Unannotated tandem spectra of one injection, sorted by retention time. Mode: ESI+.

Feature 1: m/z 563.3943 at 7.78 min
207.1374 <100%> 563.3868 <61%> 267.1577 <45%> 298.1429 <38%> 207.1073 <33%> 251.1257 <25%> 249.1410 <21%> 337.2288 <17%> 208.1420 <12%> 395.2393 <12%>

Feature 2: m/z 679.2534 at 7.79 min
365.1374 <100%> 337.1017 <61%> 366.1410 <29%> 338.0898 <19%> 337.0288 <17%> 677.4286 <11%> 291.2308 <9%> 233.2088 <7%> 663.4631 <7%> 676.4817 <7%>

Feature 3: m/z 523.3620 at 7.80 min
521.3854 <100%> 505.3559 <80%> 287.2006 <53%> 490.3517 <48%> 485.3593 <47%> 341.1513 <44%> 203.1446 <43%> 209.0871 <41%> 507.3704 <41%> 165.0622 <40%>

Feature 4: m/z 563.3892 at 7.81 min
207.1348 <100%> 207.0972 <64%> 563.3900 <54%> 251.1229 <35%> 249.1427 <34%> 298.1277 <32%> 281.1400 <12%> 267.1550 <11%> 337.2325 <10%> 252.1290 <10%>

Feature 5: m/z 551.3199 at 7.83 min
551.3172 <100%> 493.2348 <24%> 549.3682 <23%> 187.1522 <18%> 450.2527 <18%> 199.1148 <18%> 121.1041 <17%> 233.1132 <17%> 472.3315 <17%> 495.2608 <17%>

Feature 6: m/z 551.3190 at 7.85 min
551.3165 <100%> 352.1104 <9%> 549.4824 <8%> 449.2497 <8%> 377.3231 <7%> 495.2534 <6%> 451.2764 <6%> 549.3679 <5%> 478.2415 <5%> 248.8094 <4%>

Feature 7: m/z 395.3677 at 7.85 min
133.0995 <100%> 393.3465 <48%> 241.1938 <47%> 334.3645 <37%> 131.0797 <35%> 283.2163 <35%> 393.2889 <35%> 95.0711 <31%> 284.2996 <30%> 203.1362 <30%>

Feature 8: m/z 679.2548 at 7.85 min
365.1368 <100%> 337.0986 <44%> 366.1395 <23%> 338.1145 <9%> 367.1529 <8%> 350.3054 <7%> 365.0854 <7%> 677.4822 <7%> 97.0677 <6%> 548.3823 <6%>

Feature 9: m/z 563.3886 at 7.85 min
207.1367 <100%> 251.1276 <54%> 563.3810 <52%> 267.1610 <40%> 251.0978 <35%> 249.1539 <24%> 135.0581 <23%> 183.1816 <19%> 209.1361 <18%> 254.2012 <18%>

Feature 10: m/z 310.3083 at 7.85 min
310.3036 <100%> 209.1500 <29%> 114.0901 <22%> 209.1053 <19%> 182.1145 <17%> 271.2617 <17%> 123.1192 <16%> 275.2014 <15%> 275.2746 <13%> 201.1487 <11%>

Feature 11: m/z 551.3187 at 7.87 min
551.3157 <100%> 549.3805 <55%> 549.4904 <39%> 549.3356 <25%> 240.1539 <24%> 377.3299 <24%> 338.1071 <21%> 223.1150 <19%> 247.2335 <15%> 477.1946 <15%>

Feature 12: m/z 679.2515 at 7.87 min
365.1329 <100%> 366.1394 <32%> 337.0905 <30%> 677.4567 <9%> 289.0282 <7%> 311.2392 <7%> 676.4516 <7%> 364.9815 <7%> 107.0876 <7%> 338.1098 <7%>

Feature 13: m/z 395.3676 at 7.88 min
159.1100 <100%> 175.1498 <84%> 241.1973 <62%> 337.1165 <53%> 119.0792 <49%> 339.2861 <49%> 336.3321 <46%> 137.1053 <41%> 163.0794 <41%> 325.0859 <41%>

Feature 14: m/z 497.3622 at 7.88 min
497.3608 <100%> 381.2728 <60%> 495.3398 <54%> 221.1360 <49%> 439.3315 <47%> 382.2708 <45%> 423.2798 <39%> 163.1339 <32%> 121.1019 <26%> 311.0887 <26%>

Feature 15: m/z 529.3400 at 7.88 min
172.0665 <100%> 227.1283 <100%> 364.2317 <94%> 527.4069 <93%> 227.0969 <91%> 255.0954 <90%> 245.1889 <85%> 284.1781 <81%> 125.0550 <79%> 245.1191 <75%>

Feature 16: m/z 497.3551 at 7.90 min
497.3479 <100%> 381.2713 <76%> 495.3347 <62%> 195.1205 <25%> 218.1114 <23%> 438.3287 <22%> 231.1725 <21%> 213.1853 <19%> 199.9547 <19%> 244.1840 <18%>

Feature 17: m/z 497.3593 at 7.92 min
495.3538 <100%> 381.2741 <84%> 109.0595 <59%> 339.2945 <54%> 412.3432 <53%> 495.2984 <53%> 495.3947 <51%> 151.0238 <49%> 221.1130 <48%> 287.1746 <46%>

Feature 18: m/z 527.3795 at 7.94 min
467.3407 <100%> 269.2246 <40%> 269.2058 <37%> 187.1506 <36%> 407.3318 <30%> 215.1787 <28%> 468.3381 <26%> 525.3948 <26%> 175.1413 <25%> 151.1076 <24%>

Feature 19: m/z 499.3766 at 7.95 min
499.3798 <100%> 497.3594 <29%> 497.3130 <15%> 208.1102 <13%> 461.4155 <8%> 183.1069 <8%> 314.3157 <8%> 339.3004 <8%> 479.6583 <8%> 479.3776 <7%>

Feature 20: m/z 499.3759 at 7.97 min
499.3752 <100%> 497.3481 <19%> 208.1085 <6%> 177.0437 <5%> 243.1678 <4%> 251.1596 <4%> 225.1401 <4%> 478.4693 <3%> 275.1866 <3%> 121.1071 <3%>

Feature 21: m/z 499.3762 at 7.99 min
499.3793 <100%> 497.3554 <33%> 497.3781 <20%> 165.0159 <16%> 455.2883 <15%> 211.0380 <15%> 211.0152 <13%> 105.0683 <11%> 331.2283 <11%> 129.0054 <11%>

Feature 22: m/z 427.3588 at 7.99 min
107.0838 <100%> 137.1349 <87%> 224.1636 <83%> 93.0711 <80%> 149.1307 <76%> 109.1037 <75%> 410.3409 <74%> 203.1798 <72%> 191.1427 <70%> 111.1146 <66%>

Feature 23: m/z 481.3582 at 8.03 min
481.3583 <100%> 235.1428 <29%> 448.4074 <25%> 165.1534 <24%> 139.1068 <23%> 267.1260 <22%> 439.3080 <22%> 229.1133 <21%> 233.1394 <18%> 327.2553 <17%>

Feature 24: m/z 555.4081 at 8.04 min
555.4110 <100%> 553.3677 <33%> 552.4207 <29%> 399.3052 <23%> 553.4004 <21%> 400.2800 <20%> 169.0843 <19%> 111.0665 <17%> 222.1445 <16%> 449.2367 <16%>

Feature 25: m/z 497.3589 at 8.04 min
495.3582 <100%> 381.2689 <92%> 478.2541 <82%> 460.4029 <81%> 285.1838 <79%> 207.2089 <78%> 399.3372 <68%> 255.1049 <65%> 177.1256 <58%> 383.2808 <58%>

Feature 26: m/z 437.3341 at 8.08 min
437.3405 <100%> 435.2917 <4%> 187.1498 <4%> 159.0805 <4%> 253.1856 <4%> 248.1590 <4%> 419.3544 <3%> 390.2799 <3%> 91.0568 <3%> 401.3099 <3%>

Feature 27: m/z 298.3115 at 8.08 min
298.3154 <100%> 102.0929 <15%> 156.9819 <13%> 159.1169 <10%> 225.0902 <9%> 279.2241 <6%> 285.0790 <5%> 177.1637 <3%>

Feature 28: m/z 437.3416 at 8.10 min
437.3438 <100%> 435.3432 <7%> 186.1335 <6%> 233.1480 <6%> 110.0675 <6%> 215.1852 <6%> 103.0760 <5%> 123.1182 <5%> 175.1207 <5%> 259.0327 <5%>

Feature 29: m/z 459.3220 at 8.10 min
459.3219 <100%> 153.0865 <13%> 173.1029 <12%> 414.3621 <12%> 188.1516 <12%> 289.1840 <11%> 107.0868 <11%> 158.0900 <10%> 243.2055 <10%> 217.1302 <9%>

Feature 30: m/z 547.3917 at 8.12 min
207.0996 <100%> 282.1436 <45%> 251.1635 <26%> 547.3912 <15%> 233.1434 <14%> 319.2231 <12%> 545.4108 <12%> 283.1407 <11%> 250.1416 <11%> 235.1307 <10%>

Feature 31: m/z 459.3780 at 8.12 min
457.3674 <100%> 440.3729 <45%> 439.3596 <42%> 439.3814 <39%> 189.1613 <36%> 301.2160 <36%> 109.1059 <32%> 411.3426 <32%> 221.1557 <32%> 167.1034 <31%>

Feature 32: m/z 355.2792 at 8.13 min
331.3112 <100%> 240.2109 <93%> 351.3188 <78%> 225.0715 <60%> 290.1390 <41%> 353.2978 <37%> 295.8088 <20%> 263.1982 <17%>

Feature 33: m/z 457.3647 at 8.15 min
457.3622 <100%> 411.3464 <45%> 439.3645 <35%> 455.3662 <34%> 181.1910 <32%> 281.2101 <26%> 174.1269 <26%> 219.1331 <26%> 125.1319 <24%> 241.1994 <24%>

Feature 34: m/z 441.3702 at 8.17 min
439.3458 <100%> 439.3938 <76%> 271.2109 <64%> 137.1346 <63%> 211.1669 <63%> 423.3506 <63%> 235.1561 <57%> 109.0991 <56%> 299.2433 <55%> 191.1725 <54%>

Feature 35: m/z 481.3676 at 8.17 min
481.3628 <100%> 308.2247 <26%> 149.1009 <24%> 325.2491 <21%> 403.3376 <20%> 479.3310 <19%> 189.0829 <18%> 148.0935 <17%> 479.3860 <16%> 323.2736 <16%>

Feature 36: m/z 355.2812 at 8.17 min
163.1196 <100%> 131.0957 <70%> 337.2041 <60%> 245.1951 <49%> 240.2296 <48%> 332.3159 <44%> 331.3064 <43%>

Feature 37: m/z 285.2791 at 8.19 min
181.1533 <100%> 103.0739 <94%> 117.0879 <92%> 139.0990 <87%> 191.1839 <86%> 168.1483 <81%> 219.1543 <81%> 229.1601 <62%> 202.8576 <54%> 242.9217 <29%>

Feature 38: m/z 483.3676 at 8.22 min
483.3637 <100%> 481.3324 <33%> 481.3880 <26%> 116.0751 <16%> 253.1593 <14%> 261.1255 <13%> 409.3318 <13%> 409.1994 <12%> 467.3923 <12%> 481.2777 <12%>

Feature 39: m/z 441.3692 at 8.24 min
441.3666 <100%> 439.3501 <55%> 439.3200 <42%> 159.1186 <29%> 439.2426 <24%> 203.1717 <20%> 285.2547 <18%> 191.1462 <17%> 423.3756 <14%> 424.3730 <13%>

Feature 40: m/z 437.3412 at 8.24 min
247.1646 <100%> 305.1785 <85%> 295.2182 <77%> 257.0697 <74%> 191.1701 <73%> 311.1800 <73%> 120.0876 <68%> 223.1468 <66%> 294.1887 <63%> 343.2627 <63%>

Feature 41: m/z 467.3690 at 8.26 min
467.3674 <100%> 233.0779 <28%> 311.2611 <28%> 173.1024 <25%> 377.2499 <17%> 343.3064 <16%> 214.2069 <16%> 293.2068 <16%> 243.1257 <15%> 243.2143 <15%>

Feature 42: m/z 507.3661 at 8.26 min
507.3689 <100%> 107.0894 <31%> 177.0925 <22%> 111.1212 <20%> 476.4896 <18%> 271.2654 <16%> 111.0153 <15%> 229.1479 <15%> 195.1379 <14%> 355.8389 <14%>

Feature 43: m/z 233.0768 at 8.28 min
233.0770 <100%>

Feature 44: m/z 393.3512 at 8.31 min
393.3539 <100%> 83.0862 <32%> 253.1936 <20%> 97.1062 <18%> 139.1414 <17%> 140.1544 <15%> 185.1375 <14%> 391.3535 <13%> 130.0579 <13%> 211.1568 <13%>

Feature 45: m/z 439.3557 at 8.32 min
439.3495 <100%> 149.1339 <27%> 287.2382 <22%> 121.1042 <16%> 137.1287 <16%> 233.1855 <16%> 383.2751 <15%> 423.3545 <14%> 231.1748 <12%> 221.1541 <12%>

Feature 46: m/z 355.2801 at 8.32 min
355.2840 <100%> 353.3455 <14%> 203.1847 <13%> 338.3593 <12%> 284.1540 <9%> 277.2043 <8%> 311.2822 <8%> 353.2199 <6%>

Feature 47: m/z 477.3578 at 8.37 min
175.1556 <100%> 301.2084 <85%> 457.2949 <76%> 474.3934 <76%> 443.3586 <73%> 203.0559 <67%> 206.1563 <67%> 191.1079 <65%> 475.3594 <65%> 339.1996 <63%>

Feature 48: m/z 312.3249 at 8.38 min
312.3276 <100%> 171.0896 <9%> 293.1845 <7%> 293.2180 <5%> 308.9052 <3%>

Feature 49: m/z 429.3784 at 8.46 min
427.2896 <100%> 427.3588 <71%> 411.3611 <46%> 427.2574 <29%> 97.0658 <27%> 394.3646 <22%> 243.1765 <21%> 427.2284 <20%> 191.1483 <16%> 329.2492 <16%>

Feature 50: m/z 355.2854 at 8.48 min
267.2222 <100%> 151.1413 <77%> 150.1229 <70%> 184.0316 <67%> 353.2224 <47%> 283.2429 <40%> 277.2177 <39%> 339.3347 <30%> 99.0975 <24%> 99.0691 <17%>

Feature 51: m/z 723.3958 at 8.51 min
723.3946 <100%> 549.4730 <20%> 721.5388 <18%> 667.3295 <16%> 555.1752 <16%> 241.1913 <13%> 668.3320 <12%> 411.3474 <12%> 339.2916 <11%> 91.0616 <10%>

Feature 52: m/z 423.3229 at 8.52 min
193.1719 <100%> 149.1296 <90%> 185.1410 <79%> 173.1414 <78%> 407.3559 <76%> 149.1090 <71%> 421.3536 <71%> 327.2707 <70%> 201.0958 <65%> 205.1990 <63%>

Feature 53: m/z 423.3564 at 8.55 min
157.0956 <100%> 95.0850 <93%> 81.0498 <89%> 83.0873 <77%> 271.2220 <77%> 298.2332 <70%> 198.9863 <65%> 349.1765 <62%> 147.0938 <61%> 180.9911 <60%>

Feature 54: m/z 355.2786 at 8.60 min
355.2760 <100%> 279.2215 <10%> 136.1244 <3%>

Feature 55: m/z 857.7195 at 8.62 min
441.2938 <100%> 429.3698 <37%> 442.2994 <23%> 430.3730 <10%> 439.2698 <4%> 315.1508 <3%> 430.3268 <3%> 439.3001 <3%> 419.3222 <2%>

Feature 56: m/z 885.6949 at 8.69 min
467.3838 <100%> 441.2866 <39%> 468.3832 <22%> 471.3111 <18%> 442.3018 <15%> 469.3801 <9%> 465.3680 <8%> 471.2499 <6%> 883.6019 <5%> 463.3401 <4%>

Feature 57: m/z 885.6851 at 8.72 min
467.3789 <100%> 441.2943 <59%> 465.3728 <58%> 471.2931 <24%> 468.3904 <22%> 883.6548 <20%> 467.3217 <19%> 468.3198 <19%> 883.5745 <17%> 466.3761 <13%>

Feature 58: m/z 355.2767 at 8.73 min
191.1868 <100%> 327.2040 <100%> 180.1485 <92%> 337.2971 <81%> 291.8397 <65%>

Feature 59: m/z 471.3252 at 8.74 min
431.3920 <100%> 413.3844 <90%> 204.1369 <83%> 455.4021 <80%> 181.1764 <76%> 271.2106 <69%> 197.1047 <64%> 427.3811 <63%> 394.3307 <60%> 452.4017 <59%>

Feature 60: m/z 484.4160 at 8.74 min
441.2925 <100%> 442.2924 <22%> 484.4110 <15%> 482.3724 <12%> 427.3431 <12%> 441.1859 <10%> 112.0819 <9%> 481.3853 <8%> 310.2470 <7%> 443.2844 <7%>

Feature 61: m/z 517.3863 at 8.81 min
233.1204 <100%> 261.1418 <54%> 235.1316 <54%> 327.3041 <34%> 515.3717 <34%> 86.0980 <30%> 165.1600 <29%> 422.5029 <29%> 197.1281 <26%> 359.1084 <24%>

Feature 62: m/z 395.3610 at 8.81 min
395.3646 <100%> 255.1961 <28%> 215.1890 <25%> 159.1219 <23%> 175.1079 <22%> 109.0949 <21%> 199.1373 <20%> 147.1147 <19%> 177.0813 <18%> 119.0880 <18%>

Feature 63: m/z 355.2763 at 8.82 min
141.0926 <100%> 353.1741 <98%> 312.2432 <94%> 235.1816 <78%> 227.1770 <38%> 227.1987 <37%>

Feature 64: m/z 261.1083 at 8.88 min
261.1086 <100%> 261.2094 <11%> 261.4725 <5%>

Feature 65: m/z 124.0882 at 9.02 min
124.0853 <100%> 123.9133 <13%> 124.0373 <13%>

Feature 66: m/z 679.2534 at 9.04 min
365.1269 <100%> 337.1046 <39%> 366.1314 <31%> 233.0862 <20%> 338.0904 <14%> 677.4642 <13%> 335.1911 <13%> 677.5273 <12%> 676.5056 <10%> 676.5359 <10%>

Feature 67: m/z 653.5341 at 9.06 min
337.1067 <100%> 653.5318 <96%> 411.3628 <45%> 412.3720 <28%> 338.1111 <24%> 651.4726 <23%> 651.5298 <23%> 339.1169 <14%> 401.2331 <13%> 338.0812 <12%>

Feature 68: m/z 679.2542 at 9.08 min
365.1387 <100%> 337.1024 <80%> 233.0771 <32%> 366.1299 <19%> 677.5067 <16%> 365.0776 <15%> 677.4572 <15%> 234.0865 <13%> 412.3732 <10%> 369.2303 <9%>

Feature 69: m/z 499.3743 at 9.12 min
499.3731 <100%> 497.4244 <10%> 215.0905 <9%> 441.3208 <7%> 194.1237 <6%> 459.3534 <6%> 377.3143 <5%> 496.3880 <5%> 496.4675 <5%> 271.2400 <4%>

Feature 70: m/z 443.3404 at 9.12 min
443.3405 <100%> 216.1801 <30%> 389.1981 <30%> 389.1687 <20%> 135.1169 <17%> 167.0639 <16%> 195.1730 <16%> 259.0220 <15%> 95.0804 <14%> 354.2424 <14%>

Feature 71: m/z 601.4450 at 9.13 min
317.1763 <100%> 601.4360 <95%> 411.3580 <36%> 599.4428 <20%> 318.1913 <20%> 598.4696 <15%> 319.2231 <14%> 599.3641 <13%> 411.2935 <12%> 147.1171 <11%>

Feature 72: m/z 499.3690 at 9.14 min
499.3663 <100%> 215.1046 <37%> 217.1025 <27%> 129.0573 <26%> 95.0806 <22%> 215.0787 <21%> 193.1513 <20%> 329.1392 <19%> 350.1076 <18%> 229.0613 <16%>

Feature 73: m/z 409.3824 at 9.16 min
409.3770 <100%> 299.2759 <18%> 201.1609 <14%> 271.2397 <14%> 297.2462 <12%> 189.1611 <12%> 95.0801 <11%> 217.1839 <10%> 187.1520 <10%> 229.1935 <10%>

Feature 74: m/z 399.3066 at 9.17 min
399.3069 <100%> 219.2172 <22%> 111.1211 <15%> 383.3552 <13%> 121.1042 <13%> 397.3052 <13%> 313.2929 <9%> 397.2814 <9%> 386.7499 <8%> 288.1486 <8%>

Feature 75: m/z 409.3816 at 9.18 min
409.3762 <100%> 215.1915 <30%> 135.1140 <29%> 93.0723 <25%> 159.1191 <22%> 163.1529 <22%> 199.1473 <22%> 218.1633 <22%> 159.0246 <22%> 227.1749 <22%>

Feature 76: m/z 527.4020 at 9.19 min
527.4067 <100%> 243.1345 <50%> 202.1260 <17%> 525.3516 <14%> 525.3888 <14%> 194.1245 <10%> 409.3895 <10%> 241.0643 <9%> 364.3358 <9%> 370.2003 <8%>

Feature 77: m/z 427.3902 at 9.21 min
189.1689 <100%> 203.1795 <75%> 217.2051 <69%> 95.0847 <64%> 315.2647 <62%> 133.0966 <61%> 239.0533 <60%> 97.0643 <56%> 304.2620 <50%> 340.2705 <49%>

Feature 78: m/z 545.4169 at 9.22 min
545.4112 <100%> 214.1520 <26%> 337.1042 <23%> 282.2755 <22%> 291.1885 <21%> 223.1447 <19%> 92.1025 <19%> 259.2303 <17%> 233.1024 <15%> 262.2541 <15%>

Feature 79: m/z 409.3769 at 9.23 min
217.1980 <100%> 107.0803 <96%> 172.1328 <71%> 219.2165 <69%> 233.2209 <67%> 119.0617 <66%> 135.1077 <63%> 120.0783 <62%> 109.0894 <58%> 257.2333 <58%>

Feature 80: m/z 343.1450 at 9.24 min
163.0756 <100%> 105.0341 <24%> 95.0810 <16%> 106.0399 <14%> 149.1432 <13%> 165.0823 <11%> 341.2648 <10%>

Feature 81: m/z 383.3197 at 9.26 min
133.0965 <100%> 159.1204 <71%> 320.6951 <61%> 161.0976 <59%> 191.1766 <51%> 381.2728 <48%> 225.0972 <47%> 377.2144 <47%> 157.1045 <45%> 195.1065 <41%>

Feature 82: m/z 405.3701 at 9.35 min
293.2432 <100%> 163.0775 <79%> 209.1538 <74%> 151.1123 <71%> 209.1134 <68%> 139.0774 <59%> 164.0788 <59%> 167.1133 <56%> 181.1242 <56%> 338.1128 <55%>

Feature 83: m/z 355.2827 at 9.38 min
355.2794 <100%> 311.1710 <17%> 251.1791 <13%> 298.1677 <9%> 222.0514 <5%> 344.2570 <5%>

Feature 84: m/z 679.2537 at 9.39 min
365.1268 <100%> 337.1035 <53%> 366.1424 <19%> 677.5644 <15%> 677.5274 <14%> 677.4556 <10%> 338.1018 <7%> 361.2512 <6%> 658.4086 <5%> 367.1434 <5%>

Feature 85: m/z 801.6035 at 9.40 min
801.6033 <100%> 799.5867 <8%> 798.6374 <6%> 797.6497 <4%> 797.6060 <4%> 543.2816 <3%> 228.1631 <3%> 233.2350 <3%> 798.5992 <3%> 492.3757 <3%>

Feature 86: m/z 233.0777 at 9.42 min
154.0780 <100%> 163.9633 <55%>

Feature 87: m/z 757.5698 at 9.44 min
757.5801 <100%> 753.6251 <7%> 315.0851 <5%> 755.5709 <5%> 754.5909 <4%> 755.5174 <4%> 184.0682 <3%> 262.1874 <3%> 95.0904 <3%> 431.2881 <3%>

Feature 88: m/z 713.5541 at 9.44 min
713.5493 <100%> 323.2548 <9%> 389.2559 <7%> 233.1759 <7%> 710.5602 <6%> 157.1207 <5%> 711.5238 <5%> 505.3560 <4%> 168.1107 <4%> 197.1134 <4%>

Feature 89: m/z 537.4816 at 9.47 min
537.4877 <100%> 280.2433 <38%> 262.2547 <36%> 518.4066 <22%> 318.7631 <20%> 112.1143 <19%> 171.1373 <18%> 117.0872 <18%> 161.1184 <16%> 237.1970 <16%>

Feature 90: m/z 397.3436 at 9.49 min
397.3400 <100%> 395.3523 <33%> 111.1216 <31%> 121.0695 <18%> 337.0925 <15%> 253.2523 <14%> 145.1056 <13%> 283.2093 <12%> 338.0830 <12%> 395.2237 <12%>

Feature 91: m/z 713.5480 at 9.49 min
713.5480 <100%> 711.5140 <4%> 710.5455 <3%> 117.0799 <3%> 115.0764 <3%> 175.1362 <3%> 711.5778 <3%> 445.2549 <3%> 233.1766 <3%> 159.1385 <3%>

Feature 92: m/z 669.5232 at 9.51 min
669.5234 <100%> 667.5414 <11%> 667.5088 <10%> 149.0199 <6%> 469.3222 <6%> 667.6002 <4%> 206.1971 <4%> 468.3694 <3%> 182.1555 <3%> 283.1894 <3%>

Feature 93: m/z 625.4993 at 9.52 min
625.5029 <100%> 317.1817 <15%> 623.5049 <10%> 623.4428 <10%> 318.2916 <9%> 558.4888 <8%> 323.2579 <8%> 411.3521 <8%> 195.1101 <7%> 591.5164 <6%>

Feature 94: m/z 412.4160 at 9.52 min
410.3565 <100%> 377.3941 <71%> 387.9813 <54%> 395.3796 <54%> 111.1042 <51%> 372.9710 <46%> 289.2953 <42%> 183.0317 <41%> 105.0722 <40%> 107.0812 <40%>

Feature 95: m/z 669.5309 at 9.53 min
669.5306 <100%> 667.5012 <5%> 117.0938 <3%> 391.3400 <3%> 100.0253 <3%> 246.1366 <3%> 333.2423 <3%> 193.1974 <3%> 343.2201 <3%> 666.4875 <2%>

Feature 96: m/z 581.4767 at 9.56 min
299.2481 <100%> 281.2458 <83%> 581.4682 <68%> 155.1456 <36%> 265.2697 <32%> 579.4720 <32%> 301.2599 <31%> 579.4171 <31%> 167.1461 <29%> 99.0794 <28%>

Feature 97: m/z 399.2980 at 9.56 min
109.0641 <100%> 397.3524 <63%> 97.0614 <48%> 299.1782 <48%> 173.1191 <43%> 177.1657 <35%> 351.3218 <33%> 161.1386 <21%> 248.0123 <16%>

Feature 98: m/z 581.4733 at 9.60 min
411.3636 <100%> 395.3665 <66%> 412.3689 <45%> 281.2416 <44%> 280.2556 <39%> 579.4975 <38%> 413.3808 <37%> 137.1330 <34%> 262.2357 <32%> 229.2080 <31%>

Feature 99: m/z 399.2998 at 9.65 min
397.3557 <100%> 299.1699 <61%> 396.3556 <43%> 375.1648 <39%> 337.1312 <38%> 273.2730 <35%>

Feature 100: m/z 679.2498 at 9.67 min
365.1362 <100%> 337.1059 <39%> 366.1420 <20%> 338.1052 <19%> 337.0743 <18%> 365.0478 <12%> 677.5145 <11%> 677.5907 <8%> 676.6193 <7%> 677.4647 <7%>

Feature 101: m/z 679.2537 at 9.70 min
365.1330 <100%> 337.1063 <46%> 338.1116 <21%> 366.1136 <14%> 365.0620 <14%> 676.5563 <9%> 677.5258 <9%> 367.2195 <8%> 255.2353 <8%> 135.0968 <7%>

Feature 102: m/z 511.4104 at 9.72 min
511.4131 <100%> 227.1437 <24%> 109.1013 <7%> 267.1540 <7%> 283.2660 <7%> 398.3639 <6%> 508.4723 <6%> 295.2484 <5%> 509.3341 <5%> 227.0368 <5%>

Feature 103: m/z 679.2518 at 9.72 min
365.1356 <100%> 337.0988 <45%> 366.1497 <42%> 677.5179 <39%> 365.0757 <34%> 283.2601 <16%> 338.1109 <13%> 284.2635 <13%> 676.4868 <12%> 203.7848 <9%>

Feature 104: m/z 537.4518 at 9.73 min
537.4438 <100%> 246.7973 <10%> 490.8163 <9%> 185.1359 <8%> 265.0097 <7%> 492.2314 <7%> 381.7656 <7%> 175.1053 <7%> 489.8187 <7%> 415.8141 <7%>

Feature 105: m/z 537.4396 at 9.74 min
537.4426 <100%> 273.7766 <16%> 482.4117 <10%> 507.8110 <10%> 462.4052 <9%> 282.2745 <9%> 283.2834 <8%> 309.1889 <8%> 338.0993 <7%> 428.7594 <7%>

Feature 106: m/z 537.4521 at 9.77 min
537.4462 <100%> 489.8031 <15%> 193.1280 <10%> 371.7435 <6%> 299.2927 <6%> 297.2221 <6%> 225.0472 <4%> 318.7870 <4%> 107.0552 <4%> 225.1602 <4%>

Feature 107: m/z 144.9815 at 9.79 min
144.9784 <100%> 121.9660 <97%> 123.2668 <3%>

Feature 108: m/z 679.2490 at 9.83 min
365.1335 <100%> 337.1029 <44%> 366.1357 <21%> 338.1046 <10%> 365.0743 <10%> 283.2623 <3%> 337.0433 <3%> 677.4991 <3%> 339.1061 <2%> 676.5187 <2%>

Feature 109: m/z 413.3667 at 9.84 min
97.0623 <100%> 109.0623 <77%> 411.3613 <63%> 160.1191 <39%> 98.0678 <36%> 300.2617 <31%> 199.1453 <29%> 215.1669 <29%> 171.1140 <28%> 183.1071 <27%>

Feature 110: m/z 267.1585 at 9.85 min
220.8417 <100%> 206.1261 <68%>

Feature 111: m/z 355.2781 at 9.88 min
355.2782 <100%> 233.0557 <11%> 353.2683 <9%> 353.0727 <4%> 352.4209 <2%> 200.9137 <2%>

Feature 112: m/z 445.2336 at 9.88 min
315.1015 <100%> 443.3372 <85%> 198.0826 <77%> 389.1863 <69%> 179.0590 <47%> 183.0764 <47%> 371.1607 <32%> 443.4563 <24%> 437.0216 <17%> 443.6521 <10%>

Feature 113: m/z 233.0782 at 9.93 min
233.0766 <100%> 233.0442 <14%> 233.2065 <6%>

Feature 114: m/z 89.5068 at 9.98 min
87.0049 <100%> 77.9958 <9%> 87.8657 <7%> 81.9245 <5%> 88.0022 <5%>

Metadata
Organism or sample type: Homo sapiens
Mass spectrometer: maXis
Material: skin swab
Treatment: decomposition of donor body outdoors
Clinical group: deceased
Method: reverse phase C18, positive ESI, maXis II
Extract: 80% methanol
Title: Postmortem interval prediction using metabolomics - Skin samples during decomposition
